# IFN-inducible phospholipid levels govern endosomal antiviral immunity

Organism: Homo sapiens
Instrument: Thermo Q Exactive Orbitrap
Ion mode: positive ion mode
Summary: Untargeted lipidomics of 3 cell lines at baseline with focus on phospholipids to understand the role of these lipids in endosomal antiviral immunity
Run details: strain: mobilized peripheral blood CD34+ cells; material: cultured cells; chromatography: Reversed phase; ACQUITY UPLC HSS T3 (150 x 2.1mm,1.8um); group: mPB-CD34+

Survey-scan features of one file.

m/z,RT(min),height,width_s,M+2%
427.378,11.55,1.7e4,77,-
141.121,11.55,1.6e4,69,-
920.770,11.55,1.5e4,4,-
382.949,11.55,1.2e4,11,-
939.795,11.55,1.2e4,4,-
263.237,11.55,8.2e3,9,-
898.769,11.57,1.3e5,5,19
844.738,11.57,4.8e4,7,-
642.603,11.57,2.5e4,11,-
127.118,11.57,2.3e4,21,-
367.336,11.57,2.1e4,33,-
129.130,11.57,1.5e4,162,-
392.287,11.57,1.5e4,124,-
946.786,11.57,1.4e4,5,-
921.742,11.58,6.2e4,4,-
885.673,11.58,6.0e4,4,-
143.126,11.58,3.8e4,201,-
811.679,11.58,1.3e4,4,-
286.238,11.58,9.0e3,16,-
144.138,11.60,8.2e4,295,-
157.161,11.60,4.8e4,262,-
173.129,11.60,3.5e4,196,-
169.164,11.60,3.4e4,52,-
183.078,11.60,1.7e4,174,-
199.144,11.60,9.4e3,101,-
832.738,11.61,1.0e5,5,-
143.145,11.61,3.1e4,241,-
244.191,11.61,1.7e4,127,-
284.295,11.61,1.6e4,73,-
972.803,11.61,1.2e4,4,-
141.150,11.61,9.8e3,5,-
169.163,11.63,3.0e4,68,-
799.679,11.63,3.0e4,5,-
773.663,11.63,2.6e4,5,-
495.440,11.63,2.2e4,7,-
736.754,11.63,2.0e4,4,-
213.160,11.63,2.0e4,250,-
183.177,11.63,1.9e4,156,-
1033.867,11.63,1.4e4,52,-
780.780,11.63,1.4e4,4,-
239.248,11.63,1.1e4,90,-
705.583,11.64,4.4e4,3,-
912.785,11.64,3.7e4,5,-
893.748,11.64,3.4e4,56,-
825.693,11.64,3.2e4,5,-
654.640,11.64,3.1e4,7,-
858.755,11.64,2.1e4,7,-
1094.926,11.64,1.8e4,59,-
270.243,11.64,1.2e4,87,-
360.244,11.64,1.1e4,9,-
157.155,11.64,9.3e3,83,-
400.350,11.64,9.2e3,14,-
963.830,11.64,8.7e3,12,-
283.118,11.64,8.0e3,9,-
141.133,11.66,6.0e4,48,-
948.802,11.66,3.3e4,5,-
922.786,11.66,2.8e4,5,-
851.701,11.66,2.4e4,51,-
127.118,11.66,2.2e4,18,-
549.488,11.66,1.6e4,10,-
372.319,11.66,9.1e3,9,-
872.770,11.67,1.3e5,6,-
142.136,11.67,6.8e4,265,-
899.789,11.67,6.3e4,7,-
1074.913,11.67,3.2e4,51,50
656.619,11.67,3.2e4,7,-
160.097,11.67,3.1e4,153,-
787.677,11.67,2.6e4,5,-
974.816,11.67,2.5e4,6,-
227.175,11.67,1.5e4,110,-
509.456,11.67,1.5e4,11,-
1224.929,11.67,1.5e4,47,-
170.146,11.67,1.4e4,122,-
841.667,11.67,1.3e4,3,-
255.195,11.67,8.8e3,14,-
925.826,11.69,3.9e4,5,-
1266.976,11.69,1.8e4,48,-
917.765,11.69,1.3e4,39,-
1000.834,11.69,1.3e4,5,-
216.196,11.69,1.1e4,102,-
225.215,11.69,1.1e4,67,-
926.798,11.70,4.7e4,7,-
170.167,11.70,3.0e4,244,-
668.655,11.70,3.0e4,6,-
136.087,11.70,1.7e4,162,-
288.253,11.70,1.7e4,113,-
401.159,11.70,1.6e4,94,-
126.092,11.70,1.6e4,164,-
216.160,11.70,1.4e4,110,-
235.170,11.70,8.9e3,7,-
439.379,11.70,7.5e3,5,-
266.259,11.72,1.2e4,126,-
194.961,11.72,1.1e4,57,-
860.770,11.73,7.2e4,6,-
169.179,11.73,2.1e4,37,-
670.634,11.73,1.5e4,9,-
801.693,11.75,3.6e4,4,-
523.472,11.75,3.6e4,12,-
950.817,11.75,3.3e4,7,-
925.803,11.75,2.9e4,4,-
976.831,11.75,2.2e4,7,-
155.175,11.75,1.7e4,29,-
940.817,11.75,1.3e4,4,-
225.233,11.75,1.3e4,89,-
131.082,11.75,1.1e4,97,-
263.237,11.75,8.6e3,24,-
827.710,11.75,2.4e4,6,-
817.668,11.75,2.0e4,3,-
886.786,11.75,1.6e4,5,-
1003.852,11.75,1.3e4,5,-
370.295,11.75,1.1e4,59,-
158.118,11.75,9.4e3,14,-
214.180,11.75,8.4e3,13,-
198.185,11.78,9.7e4,220,-
131.118,11.78,5.5e4,269,-
130.123,11.78,5.3e4,242,-
211.217,11.78,2.5e4,206,-
210.197,11.78,2.3e4,179,-
369.352,11.78,1.9e4,68,-
853.726,11.78,1.7e4,4,-
145.142,11.78,8.3e3,9,-
160.133,11.78,4.7e4,228,-
682.671,11.78,2.5e4,6,-
146.118,11.78,2.4e4,176,-
414.321,11.78,2.0e4,127,-
133.068,11.81,6.4e4,263,-
537.488,11.81,2.1e4,16,-
816.710,11.81,1.4e4,6,-
684.648,11.81,1.4e4,5,-
452.322,11.81,8.0e3,14,-
926.817,11.83,6.4e4,6,-
954.831,11.83,2.5e4,6,-
184.183,11.83,1.9e4,249,-
132.133,11.83,1.9e4,25,-
127.083,11.83,9.4e3,112,-
167.034,11.83,8.5e3,40,-
586.540,11.83,8.1e3,6,-
138.128,11.84,1.3e5,241,-
359.240,11.84,7.3e4,65,-
224.212,11.84,6.1e4,177,-
888.801,11.84,3.6e4,5,-
425.287,11.84,3.0e4,9,-
696.686,11.84,3.0e4,5,-
226.180,11.84,2.6e4,137,-
238.228,11.84,2.4e4,155,-
155.100,11.84,2.3e4,31,-
978.847,11.84,2.3e4,7,-
953.836,11.84,2.2e4,6,-
227.212,11.84,2.0e4,104,-
216.179,11.84,1.9e4,230,-
141.148,11.84,1.7e4,94,-
183.194,11.84,1.5e4,25,-
1276.093,11.84,1.3e4,17,-
530.982,11.84,1.3e4,11,-
166.159,11.84,1.2e4,135,-
1390.178,11.84,1.2e4,59,-
1004.863,11.84,1.1e4,5,-
376.218,11.84,1.1e4,6,-
230.140,11.84,9.1e3,7,-
169.109,11.84,8.9e3,75,-
164.144,11.84,8.7e3,98,-
1226.932,11.84,8.6e3,8,-
169.145,11.84,8.1e3,7,-
589.447,11.84,8.1e3,4,-
295.227,11.84,7.7e3,54,-
445.233,11.84,7.2e3,9,-
185.165,11.86,1.2e5,239,-
182.165,11.86,1.8e4,157,-
551.503,11.87,4.0e4,12,-
141.128,11.87,3.8e4,274,-
829.726,11.87,2.7e4,7,-
577.519,11.87,1.7e4,11,-
855.740,11.87,1.6e4,4,-
845.699,11.87,1.6e4,3,-
312.253,11.87,1.2e4,63,-
239.149,11.87,7.3e3,57,-
155.149,11.89,5.9e4,9,-
212.201,11.89,5.0e4,224,-
917.829,11.89,1.5e4,6,-
199.188,11.89,1.4e4,151,-
198.198,11.89,1.1e4,92,-
157.142,11.90,8.0e4,233,-
196.181,11.90,2.3e4,134,-
132.133,11.90,2.2e4,7,-
168.150,11.90,1.3e4,94,-
155.107,11.90,1.0e4,90,-
159.157,11.90,9.3e3,60,-
225.196,11.90,8.3e3,7,-
257.267,11.90,7.7e3,8,-
928.832,11.92,3.4e4,7,-
710.702,11.92,2.2e4,5,-
186.185,11.92,1.1e4,84,-
843.740,11.92,1.0e4,5,-
243.032,11.92,7.8e3,59,-
182.154,11.92,6.7e3,12,-
864.801,11.93,9.8e4,6,-
954.847,11.93,2.8e4,5,-
127.128,11.93,2.5e4,106,-
186.168,11.93,1.6e4,158,-
982.869,11.93,1.0e4,9,-
728.603,11.93,8.1e3,12,-
143.139,11.93,6.7e3,3,-
890.817,11.95,4.6e4,7,-
169.177,11.98,2.5e4,15,-
127.118,11.98,2.3e4,12,-
136.112,11.99,2.6e4,240,-
724.718,11.99,2.1e4,4,-
145.142,11.99,8.7e3,81,-
400.350,11.99,8.5e3,31,-
930.847,12.01,2.7e4,9,-
316.212,12.01,1.7e4,139,-
854.583,12.01,1.5e4,66,-
579.534,12.01,1.1e4,12,-
213.204,12.01,8.9e3,70,-
217.111,12.01,8.2e3,7,-
276.253,12.01,6.9e3,4,-
152.143,12.02,3.1e4,207,-
155.176,12.02,2.0e4,10,-
141.157,12.02,1.6e4,19,-
1276.089,12.02,1.1e4,22,-
189.139,12.02,1.1e4,107,-
127.127,12.04,3.9e4,10,-
127.129,12.04,2.2e4,17,-
738.733,12.04,1.9e4,5,-
127.112,12.04,9.6e3,13,-
372.319,12.04,7.8e3,45,-
158.118,12.04,7.7e3,10,-
155.148,12.04,7.0e4,19,-
866.816,12.07,6.4e4,7,24
1010.895,12.07,8.0e3,4,-
196.133,12.07,6.5e3,12,-
892.832,12.07,2.7e4,7,-
141.121,12.07,1.4e4,8,-
1389.173,12.07,8.3e3,40,-
815.698,12.07,7.9e3,7,-
141.133,12.10,5.7e4,22,-
918.847,12.10,1.4e4,5,-
220.028,12.10,8.4e3,13,-
455.409,12.10,7.9e3,30,-
169.232,12.10,7.5e3,28,-
186.149,12.10,1.3e4,160,-
286.237,12.10,8.3e3,43,-
283.117,12.10,8.3e3,24,-
253.180,12.10,8.2e3,52,-
243.178,12.10,7.1e3,33,-
476.358,12.10,7.1e3,14,-
194.154,12.10,7.0e3,10,-
155.161,12.12,6.3e4,100,-
183.194,12.12,1.5e4,43,-
197.210,12.12,9.2e3,7,-
452.321,12.12,7.6e3,11,-
685.615,12.13,7.2e3,14,-
134.071,12.13,6.9e3,5,-
509.205,12.13,6.6e3,7,-
880.832,12.15,9.8e4,5,17
132.133,12.15,2.6e4,16,-
932.863,12.15,2.4e4,7,-
267.232,12.15,8.0e3,24,-
906.848,12.16,5.7e4,6,-
141.134,12.16,4.9e4,14,-
169.177,12.16,2.5e4,60,-
183.179,12.16,1.4e4,24,-
188.165,12.16,7.5e3,21,-
139.131,12.18,1.4e4,165,-
958.877,12.18,9.1e3,6,-
256.191,12.18,8.1e3,26,-
178.159,12.18,7.6e3,10,-
254.248,12.18,7.0e3,7,-
376.217,12.18,6.6e3,7,-
155.148,12.19,6.3e4,16,-
127.118,12.19,2.1e4,18,-
155.133,12.19,1.5e4,24,-
298.238,12.21,1.9e4,122,-
235.987,12.21,9.0e3,20,-
140.143,12.21,6.6e3,33,-
226.023,12.21,6.5e3,14,-
176.143,12.21,6.5e3,33,-
894.847,12.22,4.0e4,6,-
920.863,12.22,2.4e4,6,-
946.878,12.22,1.5e4,6,-
433.004,12.22,8.2e3,6,-
263.237,12.22,7.3e3,18,-
159.138,12.22,6.9e3,10,-
492.404,12.22,6.6e3,8,-
132.133,12.24,2.4e4,9,-
170.161,12.24,9.1e3,8,-
209.154,12.24,7.1e3,24,-
223.154,12.24,6.4e3,26,-
141.120,12.25,1.3e4,24,-
224.164,12.25,6.7e3,20,-
249.266,12.27,9.3e3,12,-
855.584,12.27,6.5e3,18,-
247.051,12.27,1.4e4,109,-
908.864,12.30,6.8e4,5,22
290.082,12.30,1.7e4,106,-
127.119,12.30,1.5e4,5,-
237.185,12.30,6.9e3,31,-
196.189,12.30,6.5e3,7,-
934.879,12.30,3.7e4,6,-
142.144,12.30,2.3e4,19,-
960.895,12.30,2.1e4,6,-
158.118,12.30,7.8e3,33,-
550.628,12.30,7.4e3,6,-
503.377,12.33,1.4e4,130,-
187.144,12.33,1.1e4,106,-
235.250,12.33,1.1e4,15,-
170.148,12.33,9.3e3,10,-
174.128,12.33,7.8e3,62,-
371.327,12.33,7.1e3,16,-
496.899,12.33,6.9e3,12,-
140.126,12.33,1.3e4,156,-
922.879,12.35,4.4e4,5,-
948.895,12.35,2.8e4,6,-
974.908,12.35,1.1e4,4,-
197.211,12.35,9.8e3,10,-
170.118,12.35,9.6e3,104,-
166.123,12.35,7.1e3,32,-
141.149,12.36,1.1e4,53,-
433.004,12.36,9.0e3,6,-
285.242,12.36,7.3e3,22,-
182.173,12.36,7.0e3,24,-
257.267,12.36,6.8e3,36,-
155.148,12.38,6.9e4,29,-
141.133,12.38,5.8e4,12,-
155.149,12.38,5.1e4,5,-
132.133,12.38,3.6e4,14,-
217.012,12.38,7.4e3,12,-
531.440,12.38,7.2e3,21,-
154.142,12.39,6.1e4,529,-
169.162,12.39,2.5e4,25,-
170.094,12.39,2.4e4,12,-
811.559,12.39,1.0e4,87,-
235.169,12.39,9.8e3,14,-
217.111,12.39,9.4e3,39,-
376.217,12.39,9.2e3,53,-
188.143,12.39,7.5e3,33,-
628.958,12.39,7.5e3,5,-
174.185,12.39,7.4e3,5,-
368.292,12.39,7.1e3,26,-
272.185,12.39,6.6e3,24,-
417.336,12.39,6.5e3,7,-
235.250,12.41,1.3e4,10,-
249.267,12.41,1.2e4,14,-
214.217,12.41,8.0e3,26,-
158.190,12.41,7.9e3,22,-
196.158,12.42,1.8e4,36,-
262.238,12.42,7.7e3,23,-
169.145,12.42,7.1e3,12,-
492.404,12.42,6.9e3,5,-
936.895,12.44,4.7e4,5,19
962.910,12.44,2.2e4,7,-
988.924,12.44,1.1e4,5,-
127.112,12.44,9.7e3,27,-
283.117,12.44,7.2e3,31,-
157.097,12.44,7.0e3,55,-
217.155,12.44,6.7e3,5,-
194.154,12.44,6.4e3,14,-
169.164,12.47,2.2e4,9,-
680.482,12.47,8.8e3,24,-
168.139,12.47,8.7e3,6,-
950.910,12.50,2.9e4,5,-
976.925,12.50,1.1e4,5,-
125.116,12.50,7.3e3,22,-
142.144,12.50,2.2e4,7,-
249.240,12.50,1.4e4,29,-
898.607,12.50,8.2e3,19,-
234.917,12.50,8.0e3,31,-
700.570,12.50,8.0e3,27,-
239.225,12.53,1.1e5,69,-
266.244,12.53,8.3e4,57,-
235.249,12.53,1.7e4,31,-
223.176,12.53,1.5e4,32,-
249.267,12.53,1.3e4,7,-
144.175,12.53,1.1e4,102,-
242.211,12.53,8.7e3,6,-
271.227,12.53,8.2e3,50,-
398.923,12.53,8.0e3,15,-
214.180,12.53,7.6e3,16,-
256.191,12.53,7.5e3,45,-
141.134,12.53,4.1e4,5,-
155.208,12.53,1.9e4,20,-
141.185,12.53,1.8e4,19,-
155.176,12.53,1.4e4,12,-
141.157,12.53,1.3e4,41,-
127.163,12.53,8.6e3,43,-
132.155,12.53,8.0e3,44,-
169.231,12.53,7.2e3,17,-
254.248,12.53,6.5e3,21,-
964.925,12.56,2.5e4,7,-
155.102,12.56,1.7e4,7,-
459.350,12.56,8.0e3,24,-
178.159,12.56,7.3e3,10,-
990.938,12.58,8.0e3,5,-
170.161,12.58,6.8e3,5,-
255.195,12.58,6.5e3,25,-
132.133,12.59,3.6e4,19,-
155.148,12.62,7.0e4,14,-
223.006,12.62,7.7e3,26,-
155.134,12.64,1.3e4,43,-
141.121,12.64,1.2e4,50,-
